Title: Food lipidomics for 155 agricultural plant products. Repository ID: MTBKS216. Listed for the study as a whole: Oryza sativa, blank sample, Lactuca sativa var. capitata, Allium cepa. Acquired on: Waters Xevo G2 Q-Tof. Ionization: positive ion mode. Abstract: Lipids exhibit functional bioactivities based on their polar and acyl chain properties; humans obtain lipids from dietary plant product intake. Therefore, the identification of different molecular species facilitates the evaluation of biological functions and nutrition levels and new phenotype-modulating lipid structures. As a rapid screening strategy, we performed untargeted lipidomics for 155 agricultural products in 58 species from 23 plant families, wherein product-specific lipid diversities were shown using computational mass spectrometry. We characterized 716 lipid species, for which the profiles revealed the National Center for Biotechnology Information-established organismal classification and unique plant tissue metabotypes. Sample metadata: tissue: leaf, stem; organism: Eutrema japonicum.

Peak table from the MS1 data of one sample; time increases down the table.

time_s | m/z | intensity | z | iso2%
552 | 979.859 | 3.8e2 | - | -
552 | 872.574 | 3.7e2 | - | -
552 | 183.146 | 4.8e2 | - | -
552 | 125.108 | 4.7e2 | - | -
552 | 853.788 | 3.3e2 | - | -
552 | 151.124 | 4.7e2 | - | -
553 | 397.383 | 5.6e2 | - | -
553 | 879.814 | 3.9e2 | - | -
553 | 392.293 | 3.8e2 | - | -
553 | 573.487 | 3.3e2 | - | -
553 | 147.932 | 1.1e3 | - | -
553 | 694.647 | 8.5e2 | - | -
553 | 722.682 | 7.6e2 | - | -
553 | 1033.895 | 5.8e2 | - | -
553 | 167.034 | 3.9e2 | - | -
553 | 782.552 | 3.6e2 | - | -
553 | 780.559 | 3.4e2 | - | -
553 | 1007.870 | 3.0e2 | - | -
553 | 1034.899 | 9.7e2 | - | -
553 | 996.885 | 5.3e2 | - | -
553 | 978.871 | 3.5e2 | - | -
553 | 171.156 | 2.8e2 | - | -
553 | 994.891 | 7.5e2 | - | -
553 | 338.340 | 3.5e2 | - | -
554 | 1033.877 | 7.8e2 | - | -
554 | 142.126 | 4.0e2 | - | -
554 | 692.647 | 3.9e2 | - | -
554 | 998.805 | 5.6e2 | - | -
554 | 721.652 | 5.2e2 | - | -
554 | 1008.906 | 3.2e2 | - | -
554 | 695.650 | 5.4e2 | 1 | -
554 | 708.661 | 4.0e2 | - | -
554 | 715.436 | 3.4e2 | - | -
554 | 1020.891 | 3.3e2 | - | -
554 | 716.529 | 3.2e2 | - | -
554 | 715.681 | 3.1e2 | - | -
555 | 384.373 | 8.2e2 | - | -
555 | 852.787 | 6.5e2 | - | -
555 | 167.039 | 4.1e2 | - | -
555 | 1021.909 | 3.3e2 | - | -
555 | 694.441 | 3.3e2 | - | -
555 | 169.133 | 9.8e2 | - | -
555 | 188.958 | 9.0e2 | - | -
555 | 894.534 | 4.0e2 | - | -
555 | 693.651 | 3.6e2 | - | -
555 | 190.962 | 6.4e2 | - | -
555 | 995.882 | 4.9e2 | - | -
555 | 128.109 | 4.3e2 | - | -
555 | 1292.417 | 4.3e2 | - | -
555 | 904.821 | 5.5e2 | - | -
555 | 872.535 | 3.4e2 | - | -
555 | 717.435 | 3.3e2 | - | -
556 | 852.803 | 9.5e2 | 1 | -
556 | 207.164 | 3.0e2 | - | -
556 | 736.687 | 2.9e2 | - | -
556 | 966.815 | 4.7e2 | - | -
556 | 694.460 | 3.3e2 | - | -
556 | 169.136 | 8.3e2 | - | -
556 | 994.870 | 7.7e2 | - | -
556 | 139.127 | 5.9e2 | - | -
556 | 946.856 | 4.5e2 | - | -
556 | 693.432 | 3.7e2 | - | -
556 | 599.499 | 3.1e2 | - | -
556 | 595.473 | 3.1e2 | - | -
556 | 1022.905 | 8.4e2 | - | -
556 | 711.485 | 5.4e2 | - | -
556 | 693.444 | 5.2e2 | - | -
556 | 780.535 | 3.7e2 | - | -
556 | 921.842 | 3.2e2 | - | -
557 | 993.832 | 7.7e2 | - | -
557 | 171.139 | 3.8e2 | - | -
557 | 1021.883 | 1.2e3 | - | -
557 | 170.129 | 7.5e2 | - | -
557 | 905.823 | 5.9e2 | - | -
557 | 879.821 | 1.0e3 | - | -
557 | 1009.903 | 5.4e2 | - | -
557 | 778.534 | 5.0e2 | - | -
557 | 995.867 | 4.5e2 | - | -
557 | 392.285 | 3.8e2 | - | -
557 | 139.122 | 3.1e2 | - | -
557 | 169.132 | 8.6e2 | - | -
557 | 880.786 | 8.0e2 | - | -
557 | 880.840 | 4.5e2 | - | -
558 | 688.487 | 1.0e3 | - | -
558 | 183.149 | 5.1e2 | - | -
558 | 920.852 | 3.5e2 | - | -
558 | 149.031 | 2.8e2 | - | -
558 | 710.468 | 9.8e2 | - | -
558 | 880.811 | 9.0e2 | - | -
558 | 694.644 | 6.2e2 | - | -
558 | 756.571 | 4.2e2 | - | -
558 | 906.862 | 4.1e2 | - | -
558 | 710.495 | 3.0e2 | - | -
558 | 714.509 | 1.1e3 | - | -
558 | 1022.877 | 8.1e2 | - | -
558 | 1023.917 | 7.3e2 | - | -
558 | 779.534 | 4.9e2 | - | -
558 | 995.898 | 2.9e2 | - | -
558 | 151.120 | 2.9e2 | - | -
559 | 171.151 | 5.4e2 | - | -
559 | 279.164 | 4.2e2 | - | -
559 | 893.529 | 3.6e2 | - | -
559 | 728.686 | 7.8e2 | - | -
559 | 674.674 | 7.0e2 | - | -
559 | 769.712 | 5.2e2 | - | -
559 | 114.091 | 4.8e2 | - | -
559 | 129.106 | 3.0e2 | - | -
559 | 1023.895 | 6.2e2 | - | -
559 | 680.617 | 5.9e2 | - | -
559 | 199.171 | 3.5e2 | - | -
560 | 996.871 | 3.6e2 | - | -
560 | 155.118 | 3.0e2 | - | -
560 | 879.828 | 8.7e2 | - | -
560 | 595.470 | 3.2e2 | - | -
560 | 1009.887 | 5.8e2 | - | -
560 | 139.125 | 3.7e2 | - | -
560 | 167.035 | 5.1e2 | - | -
560 | 715.424 | 3.8e2 | - | -
561 | 942.828 | 1.1e3 | - | -
561 | 947.895 | 5.1e2 | - | -
561 | 945.847 | 3.6e2 | - | -
561 | 573.473 | 3.0e2 | - | -
561 | 217.107 | 4.3e2 | - | -
561 | 712.495 | 4.3e2 | 1 | -
561 | 427.387 | 3.3e2 | - | -
561 | 190.959 | 7.8e2 | - | -
561 | 866.829 | 2.9e2 | - | -
561 | 905.828 | 9.7e2 | - | -
561 | 946.861 | 4.4e2 | - | -
561 | 1012.897 | 3.3e2 | - | -
562 | 149.932 | 1.0e3 | - | -
562 | 710.474 | 9.1e2 | 1 | -
562 | 199.173 | 3.9e2 | - | -
562 | 769.699 | 2.8e2 | - | -
562 | 906.819 | 8.7e2 | - | -
562 | 151.122 | 4.8e2 | - | -
562 | 690.500 | 4.1e2 | - | -
562 | 778.535 | 3.6e2 | - | -
562 | 692.640 | 3.2e2 | - | -
562 | 129.100 | 2.9e2 | - | -
562 | 689.491 | 5.3e2 | - | -
562 | 190.954 | 5.0e2 | - | -
562 | 392.291 | 4.1e2 | - | -
562 | 893.549 | 3.1e2 | - | -
562 | 712.473 | 4.0e2 | - | -
562 | 171.147 | 3.8e2 | - | -
562 | 427.365 | 2.9e2 | - | -
563 | 207.163 | 4.6e2 | - | -
563 | 973.817 | 3.8e2 | - | -
563 | 715.496 | 3.2e2 | - | -
563 | 573.488 | 3.1e2 | - | -
563 | 1011.890 | 5.1e2 | - | -
563 | 946.885 | 3.4e2 | - | -
563 | 866.812 | 3.1e2 | - | -
563 | 820.764 | 3.1e2 | - | -
563 | 983.867 | 5.9e2 | - | -
563 | 545.513 | 5.7e2 | - | -
563 | 894.538 | 3.1e2 | - | -
563 | 982.843 | 3.0e2 | - | -
563 | 688.491 | 1.2e3 | - | -
563 | 1006.888 | 8.7e2 | - | -
563 | 970.874 | 8.6e2 | - | -
563 | 301.213 | 3.4e2 | - | -
563 | 783.505 | 3.4e2 | - | -
564 | 1010.895 | 7.6e2 | - | -
564 | 943.856 | 5.0e2 | - | -
564 | 129.103 | 4.8e2 | - | -
564 | 782.559 | 4.7e2 | - | -
564 | 723.691 | 3.2e2 | - | -
564 | 818.774 | 1.2e3 | 1 | -
564 | 142.127 | 4.8e2 | - | -
564 | 711.452 | 4.1e2 | - | -
565 | 147.933 | 8.9e2 | - | -
565 | 712.489 | 7.0e2 | 1 | -
565 | 737.697 | 4.6e2 | - | -
565 | 546.512 | 3.1e2 | - | -
565 | 188.958 | 1.1e3 | - | -
565 | 844.774 | 9.4e2 | - | -
565 | 1371.266 | 6.7e2 | - | -
565 | 722.691 | 5.0e2 | - | -
565 | 338.343 | 4.8e2 | - | -
565 | 716.581 | 3.7e2 | - | -
565 | 784.569 | 3.1e2 | - | -
565 | 694.443 | 3.1e2 | - | -
565 | 671.466 | 2.9e2 | - | -
565 | 190.962 | 6.4e2 | - | -
565 | 1009.881 | 6.3e2 | - | -
565 | 427.379 | 4.4e2 | - | -
565 | 905.840 | 4.1e2 | - | -
565 | 736.694 | 1.1e3 | - | -
566 | 714.524 | 5.7e2 | - | -
566 | 693.436 | 5.0e2 | - | -
566 | 184.155 | 5.2e2 | - | -
566 | 595.480 | 3.0e2 | - | -
566 | 969.865 | 1.3e3 | - | -
566 | 981.856 | 8.0e2 | - | -
566 | 714.496 | 6.1e2 | - | -
566 | 970.888 | 5.1e2 | - | -
566 | 199.168 | 4.9e2 | - | -
566 | 722.683 | 4.2e2 | - | -
567 | 710.476 | 9.6e2 | - | -
567 | 931.844 | 6.6e2 | - | -
567 | 778.528 | 4.3e2 | - | -
567 | 427.373 | 4.0e2 | - | -
567 | 871.582 | 3.6e2 | 1 | -
567 | 1022.904 | 3.1e2 | - | -
567 | 399.383 | 2.9e2 | - | -
567 | 968.885 | 8.1e2 | - | -
567 | 1010.885 | 4.8e2 | 1 | -
567 | 729.714 | 3.7e2 | - | -
567 | 1048.914 | 3.3e2 | - | -
567 | 996.865 | 3.2e2 | - | -
567 | 972.881 | 2.9e2 | - | -
567 | 392.284 | 6.0e2 | - | -
567 | 301.212 | 4.6e2 | - | -
567 | 536.433 | 5.4e2 | - | -
567 | 783.519 | 5.2e2 | - | -
567 | 785.543 | 3.0e2 | - | -
568 | 930.849 | 1.3e3 | - | -
568 | 971.876 | 5.3e2 | - | -
568 | 969.885 | 4.7e2 | - | -
568 | 689.482 | 3.4e2 | - | -
568 | 1008.886 | 4.9e2 | - | -
568 | 719.451 | 4.8e2 | - | -
568 | 756.548 | 3.5e2 | - | -
568 | 712.469 | 2.8e2 | - | -
568 | 155.120 | 4.4e2 | - | -
568 | 931.866 | 2.9e2 | - | -
568 | 427.379 | 5.3e2 | - | -
568 | 139.122 | 4.2e2 | - | -
569 | 149.026 | 8.8e2 | - | -
569 | 778.542 | 4.3e2 | - | -
569 | 170.128 | 1.0e3 | - | -
569 | 714.512 | 9.5e2 | - | -
569 | 722.639 | 4.5e2 | - | -
569 | 930.869 | 4.4e2 | - | -
569 | 170.155 | 3.4e2 | - | -
569 | 190.957 | 1.0e3 | - | -
569 | 125.108 | 4.0e2 | - | -
569 | 715.442 | 3.4e2 | - | -
569 | 844.803 | 2.9e2 | - | -
570 | 866.805 | 7.0e2 | - | -
570 | 714.500 | 7.3e2 | - | -
570 | 251.192 | 3.3e2 | - | -
570 | 778.528 | 5.6e2 | 1 | -
570 | 871.563 | 5.0e2 | - | -
570 | 712.486 | 4.1e2 | - | -
571 | 994.899 | 5.7e2 | 1 | -
571 | 995.863 | 5.4e2 | - | -
571 | 714.482 | 3.9e2 | - | -
571 | 716.511 | 5.0e2 | - | -
571 | 1425.367 | 3.0e2 | - | -
571 | 688.482 | 1.1e3 | 1 | -
571 | 545.497 | 5.8e2 | - | -
571 | 139.124 | 5.1e2 | - | -
571 | 757.574 | 3.2e2 | - | -
572 | 207.166 | 3.5e2 | - | -
572 | 1428.389 | 8.7e2 | - | -
572 | 188.959 | 6.2e2 | - | -
572 | 392.289 | 3.9e2 | - | -
572 | 190.965 | 3.7e2 | - | -
572 | 1427.380 | 3.3e2 | - | -
572 | 859.800 | 3.8e2 | - | -
572 | 599.495 | 3.1e2 | - | -
573 | 129.104 | 4.9e2 | - | -
573 | 715.505 | 3.7e2 | - | -
573 | 1425.390 | 3.5e2 | - | -
573 | 871.574 | 3.3e2 | - | -
573 | 545.507 | 7.6e2 | 1 | -
573 | 1426.387 | 6.3e2 | - | -
574 | 710.471 | 9.1e2 | - | -
574 | 128.109 | 4.8e2 | - | -
574 | 785.746 | 1.3e3 | - | -
574 | 725.685 | 1.0e3 | - | -
574 | 872.799 | 4.1e2 | - | -
574 | 770.735 | 1.0e3 | 1 | -
574 | 170.131 | 9.7e2 | - | -
574 | 688.689 | 7.3e2 | - | -
574 | 693.467 | 5.7e2 | - | -
574 | 694.653 | 4.6e2 | - | -
574 | 784.573 | 3.4e2 | - | -
574 | 156.118 | 3.4e2 | - | -
574 | 798.740 | 3.1e2 | - | -
574 | 671.456 | 3.0e2 | - | -
575 | 725.674 | 1.1e3 | - | -
575 | 149.022 | 9.5e2 | - | -
575 | 301.219 | 4.4e2 | - | -
575 | 930.850 | 4.3e2 | 1 | -
575 | 690.501 | 3.1e2 | - | -
575 | 711.478 | 5.5e2 | - | -
575 | 998.898 | 5.3e2 | - | -
575 | 197.166 | 3.2e2 | - | -
576 | 1006.874 | 7.0e2 | - | -
576 | 715.511 | 2.9e2 | - | -
576 | 139.120 | 4.0e2 | - | -
577 | 984.903 | 6.0e2 | - | -
577 | 1023.900 | 1.2e3 | - | -
577 | 689.691 | 5.7e2 | - | -
577 | 1025.933 | 4.8e2 | - | -
577 | 786.748 | 3.8e2 | - | -
577 | 958.862 | 3.5e2 | - | -
578 | 957.873 | 1.1e3 | - | -
578 | 169.134 | 1.1e3 | - | -
578 | 771.730 | 5.4e2 | - | -
578 | 1010.900 | 3.9e2 | - | -
578 | 716.520 | 3.6e2 | - | -
578 | 1026.917 | 3.0e2 | - | -
578 | 744.692 | 9.4e2 | - | -
578 | 812.746 | 7.0e2 | - | -
578 | 858.795 | 5.8e2 | - | -
578 | 1033.907 | 5.2e2 | - | -
578 | 1468.380 | 3.8e2 | - | -
578 | 756.729 | 3.3e2 | - | -
578 | 782.552 | 3.0e2 | - | -
579 | 171.146 | 6.4e2 | - | -
579 | 713.476 | 4.7e2 | - | -
579 | 688.464 | 4.7e2 | - | -
579 | 859.782 | 4.6e2 | - | -
579 | 985.865 | 3.0e2 | - | -
579 | 785.759 | 1.3e3 | - | -
579 | 688.696 | 1.1e3 | - | -
579 | 813.744 | 7.1e2 | - | -
579 | 1025.902 | 4.2e2 | - | -
579 | 998.905 | 3.9e2 | - | -
579 | 958.885 | 3.2e2 | - | -
579 | 880.829 | 2.9e2 | - | -
579 | 690.494 | 2.8e2 | 1 | -
580 | 693.441 | 7.8e2 | - | -
580 | 688.720 | 3.9e2 | - | -
580 | 997.879 | 3.5e2 | - | -
580 | 984.876 | 9.4e2 | - | -
580 | 726.691 | 8.2e2 | - | -
580 | 771.743 | 4.6e2 | - | -
580 | 1073.945 | 4.5e2 | - | -
580 | 151.124 | 4.1e2 | - | -
580 | 689.517 | 3.5e2 | - | -
580 | 688.492 | 8.0e2 | - | -
580 | 139.126 | 3.9e2 | - | -
580 | 155.116 | 3.8e2 | - | -
580 | 1007.885 | 3.8e2 | - | -
580 | 1034.922 | 3.3e2 | - | -
580 | 142.125 | 3.2e2 | - | -
581 | 171.151 | 6.1e2 | - | -
581 | 199.171 | 4.5e2 | - | -
581 | 688.687 | 7.5e2 | - | -
581 | 1010.883 | 3.7e2 | - | -
581 | 170.130 | 1.0e3 | - | -
581 | 971.880 | 6.5e2 | - | -
581 | 995.853 | 4.4e2 | - | -
581 | 756.548 | 3.5e2 | - | -
581 | 383.367 | 3.1e2 | - | -
582 | 149.931 | 1.0e3 | - | -
582 | 871.571 | 4.7e2 | - | -
582 | 183.146 | 3.9e2 | - | -
582 | 770.758 | 3.6e2 | - | -
582 | 715.439 | 3.2e2 | - | -
582 | 984.902 | 3.2e2 | - | -
582 | 190.958 | 6.5e2 | - | -
582 | 183.152 | 6.2e2 | - | -
582 | 151.121 | 6.0e2 | - | -
582 | 970.873 | 5.8e2 | - | -
582 | 427.374 | 4.9e2 | - | -
582 | 1024.893 | 3.1e2 | - | -
582 | 1032.900 | 2.9e2 | - | -
582 | 956.858 | 4.0e2 | - | -
582 | 151.126 | 3.7e2 | - | -
582 | 129.104 | 3.4e2 | - | -
582 | 778.538 | 4.8e2 | - | -
583 | 725.661 | 5.3e2 | - | -
583 | 128.106 | 4.9e2 | - | -
583 | 1021.856 | 3.7e2 | - | -
583 | 195.124 | 3.1e2 | - | -
583 | 881.842 | 3.0e2 | - | -
583 | 1008.884 | 2.8e2 | - | -
583 | 714.507 | 6.8e2 | - | -
583 | 427.377 | 5.2e2 | - | -
583 | 694.447 | 2.9e2 | - | -
583 | 693.431 | 7.0e2 | - | -
583 | 599.505 | 4.7e2 | - | -
584 | 688.477 | 8.8e2 | - | -
584 | 147.933 | 7.9e2 | - | -
584 | 893.530 | 5.8e2 | 1 | -
584 | 714.513 | 4.8e2 | - | -
584 | 689.516 | 3.5e2 | - | -
584 | 1021.898 | 3.3e2 | - | -
584 | 129.101 | 3.0e2 | - | -
584 | 782.566 | 3.0e2 | - | -
584 | 710.479 | 9.8e2 | - | -
584 | 190.959 | 5.8e2 | - | -
584 | 712.504 | 3.3e2 | - | -
584 | 689.493 | 4.0e2 | - | -
584 | 996.881 | 4.0e2 | - | -
584 | 1020.880 | 5.3e2 | - | -
584 | 908.828 | 4.7e2 | - | -
585 | 171.151 | 5.4e2 | - | -
585 | 780.562 | 4.7e2 | - | -
585 | 392.285 | 3.1e2 | - | -
585 | 149.018 | 3.0e2 | - | -
585 | 756.525 | 3.0e2 | - | -
585 | 711.471 | 4.7e2 | - | -
